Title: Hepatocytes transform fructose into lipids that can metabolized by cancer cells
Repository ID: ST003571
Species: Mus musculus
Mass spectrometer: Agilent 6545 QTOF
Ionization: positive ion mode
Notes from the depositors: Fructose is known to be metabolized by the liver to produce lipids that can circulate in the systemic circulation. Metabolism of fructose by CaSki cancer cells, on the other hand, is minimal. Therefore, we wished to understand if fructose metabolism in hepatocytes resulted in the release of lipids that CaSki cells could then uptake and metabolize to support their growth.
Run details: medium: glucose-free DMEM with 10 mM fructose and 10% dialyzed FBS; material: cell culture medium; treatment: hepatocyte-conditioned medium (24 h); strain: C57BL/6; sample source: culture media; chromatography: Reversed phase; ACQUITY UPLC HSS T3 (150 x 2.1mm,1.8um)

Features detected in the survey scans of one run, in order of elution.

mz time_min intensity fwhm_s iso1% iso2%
442.4 2.46 4.2e2 5 - -
249.1 2.47 3.5e2 6 - -
804.5 2.48 4.1e2 11 - -
617.5 2.48 3.3e2 8 - -
848.5 2.48 3.2e2 9 - -
588.8 2.49 3.6e2 12 - -
483.6 2.50 4.2e2 4 - -
393.8 2.51 4.8e2 7 - -
764.8 2.51 3.0e2 5 - -
297.2 2.52 5.8e2 16 - -
357.3 2.52 5.5e2 6 - -
251.2 2.56 5.9e2 3 - -
214.9 2.56 3.3e2 5 - -
880.8 2.56 3.3e2 5 - -
279.2 2.56 3.9e2 9 - -
305.3 2.56 3.6e2 6 - -
186.2 2.57 4.8e2 3 - -
251.2 2.58 4.6e2 4 - -
256.3 2.59 4.0e2 5 - -
502.4 2.60 4.1e2 7 - -
412.9 2.60 2.9e2 5 - -
474.3 2.61 2.9e2 4 - -
295.2 2.62 4.5e2 16 - -
760.5 2.63 3.8e2 18 - -
848.5 2.63 3.2e2 10 - -
382.3 2.65 3.4e2 3 - -
1474.7 2.66 4.8e2 98 - -
1342.7 2.67 2.8e2 7 - -
804.5 2.69 3.5e2 7 - -
230.2 2.70 4.6e2 9 - -
1166.7 2.70 3.1e2 9 - -
674.5 2.72 5.2e2 11 - -
600.4 2.73 4.1e2 7 - -
880.8 2.75 3.0e2 8 - -
289.3 2.75 4.6e2 5 - -
760.5 2.76 3.6e2 6 - -
313.1 2.78 4.1e2 6 - -
386.2 2.78 2.6e2 2 - -
412.9 2.80 3.8e2 12 - -
410.2 2.81 2.4e2 3 - -
323.1 2.82 4.7e2 6 - -
251.1 2.83 4.8e2 5 - -
390.9 2.83 3.8e2 13 - -
653.4 2.85 3.5e2 8 - -
1452.7 2.85 3.1e2 18 - -
1496.6 2.87 4.4e2 94 - -
302.3 2.87 3.5e2 5 - -
675.4 2.87 3.2e2 4 - -
848.5 2.90 3.9e2 11 - -
716.4 2.90 3.9e2 8 - -
256.3 2.90 3.5e2 10 - -
760.5 2.90 3.3e2 12 - -
485.4 2.92 5.7e2 8 - -
588.8 2.92 3.8e2 10 - -
513.4 2.92 3.8e2 6 - -
691.5 2.92 3.4e2 4 - -
592.3 2.93 5.8e2 8 - -
631.4 2.93 5.0e2 10 - -
647.9 2.94 3.2e2 4 - -
522.2 2.95 5.1e2 8 - -
653.9 2.95 3.7e2 3 - -
804.5 2.95 3.3e2 6 - -
647.4 2.96 4.6e2 9 - -
566.8 2.96 3.1e2 8 - -
631.9 2.99 4.4e2 6 - -
609.9 2.99 4.4e2 9 - -
587.9 3.03 4.6e2 10 - -
242.9 3.03 4.2e2 28 - -
625.9 3.03 3.6e2 7 - -
732.5 3.03 3.3e2 7 - -
804.5 3.03 3.0e2 3 - -
603.9 3.04 4.9e2 8 - -
277.2 3.04 3.7e2 18 - -
581.9 3.05 5.4e2 8 - -
1254.7 3.05 3.0e2 7 - -
880.8 3.06 2.6e2 5 - -
486.3 3.09 3.8e2 5 - -
214.9 3.10 4.2e2 7 - -
219.2 3.10 3.4e2 2 - -
1068.6 3.12 3.4e2 5 - -
399.2 3.13 3.1e2 5 - -
980.6 3.14 5.7e2 13 - -
499.8 3.14 4.9e2 9 - -
640.4 3.15 5.6e2 10 - -
1024.6 3.15 4.7e2 12 - -
500.3 3.15 3.8e2 5 - -
295.2 3.15 3.3e2 9 - -
537.9 3.16 4.7e2 10 - -
493.9 3.16 4.1e2 10 - -
214.9 3.18 3.1e2 3 - -
529.4 3.19 5.4e2 10 - -
543.4 3.19 5.3e2 10 - -
521.8 3.19 5.0e2 13 - -
331.2 3.20 4.2e2 5 - -
412.9 3.20 3.7e2 11 - -
937.6 3.21 4.4e2 14 - -
764.8 3.21 3.1e2 2 - -
1342.7 3.21 2.7e2 4 - -
704.9 3.22 5.3e2 142 - -
477.3 3.22 5.0e2 11 - -
471.8 3.22 4.2e2 9 - -
981.6 3.24 3.6e2 9 - -
588.8 3.28 3.2e2 12 - -
1144.7 3.30 5.7e2 290 - -
893.5 3.30 5.7e2 13 - -
566.8 3.30 2.9e2 8 - -
449.8 3.31 3.8e2 3 - -
880.6 3.33 5.3e2 10 - -
287.3 3.33 2.9e2 5 - -
587.5 3.33 4.6e2 3 - -
573.4 3.37 3.5e2 3 - -
566.8 3.37 3.1e2 4 - -
1452.7 3.38 3.2e2 12 - -
390.9 3.39 3.7e2 13 - -
284.3 3.42 5.1e2 10 - -
588.8 3.44 3.2e2 11 - -
1496.6 3.48 4.0e2 55 - -
469.4 3.49 5.9e2 4 - -
535.3 3.49 3.9e2 5 - -
497.4 3.53 4.9e2 8 - -
1254.7 3.53 3.7e2 5 - -
484.4 3.53 2.8e2 10 - -
673.4 3.54 4.0e2 10 - -
1474.7 3.56 4.4e2 42 - -
253.2 3.57 5.4e2 15 - -
315.3 3.61 5.6e2 8 - -
1342.7 3.61 2.5e2 3 - -
390.9 3.62 3.8e2 10 - -
588.8 3.62 3.4e2 6 - -
628.4 3.63 5.4e2 13 - -
296.3 3.65 4.9e2 10 - -
242.9 3.66 5.6e2 4 - -
284.3 3.66 4.6e2 8 - -
804.5 3.67 3.9e2 19 - -
484.4 3.68 3.8e2 2 - -
269.3 3.69 4.9e2 9 - -
764.8 3.70 3.4e2 20 - -
760.5 3.70 3.2e2 4 - -
584.4 3.72 3.4e2 8 - -
332.3 3.73 5.0e2 10 - -
530.4 3.75 4.5e2 17 - -
760.5 3.77 3.5e2 10 - -
566.8 3.81 3.9e2 4 - -
848.5 3.81 3.3e2 3 - -
390.9 3.82 3.5e2 4 - -
716.4 3.82 3.4e2 8 - -
258.3 3.86 4.3e2 2 - -
545.3 3.87 4.6e2 4 - -
265.3 3.87 3.2e2 3 - -
1518.6 3.88 3.4e2 2 - -
568.4 3.89 4.4e2 10 - -
655.3 3.91 4.4e2 10 - -
467.4 3.91 3.4e2 6 - -
566.8 3.91 3.3e2 4 - -
590.4 3.92 3.3e2 3 - -
214.9 3.92 4.0e2 3 - -
588.8 3.94 3.4e2 20 - -
848.5 3.96 3.1e2 6 - -
390.9 3.96 3.3e2 4 - -
521.3 3.98 5.2e2 8 - -
423.3 3.99 5.5e2 9 - -
242.9 3.99 4.9e2 12 - -
546.4 4.01 4.7e2 11 - -
412.9 4.01 4.2e2 60 - -
546.9 4.03 3.0e2 6 - -
283.3 4.03 2.9e2 5 - -
524.4 4.04 5.3e2 12 - -
760.5 4.05 3.1e2 6 - -
401.3 4.06 4.5e2 3 - -
1342.7 4.06 2.8e2 10 - -
880.8 4.07 3.0e2 4 - -
524.9 4.08 3.6e2 7 - -
372.2 4.09 3.5e2 4 - -
502.3 4.12 4.5e2 10 - -
1166.7 4.13 2.7e2 4 - -
848.5 4.14 2.9e2 10 - -
422.4 4.14 2.9e2 6 - -
283.3 4.15 4.2e2 11 - -
534.3 4.15 3.9e2 5 - -
480.8 4.16 2.9e2 4 - -
528.4 4.17 3.4e2 3 - -
588.8 4.18 3.1e2 4 - -
480.3 4.19 5.6e2 5 - -
898.6 4.21 4.1e2 10 - -
214.9 4.21 3.2e2 9 - -
458.3 4.25 4.6e2 6 - -
610.8 4.25 3.2e2 11 - -
716.4 4.29 3.0e2 16 - -
440.4 4.29 2.8e2 3 - -
232.2 4.30 4.7e2 5 - -
1166.7 4.31 3.6e2 4 - -
661.4 4.32 2.8e2 6 - -
855.6 4.33 3.2e2 7 - -
543.4 4.34 5.9e2 4 - -
390.9 4.34 4.2e2 5 - -
704.9 4.34 3.5e2 14 - -
1342.7 4.34 2.8e2 9 - -
1474.7 4.35 3.2e2 16 - -
639.4 4.36 4.0e2 7 - -
284.3 4.37 5.7e2 6 - -
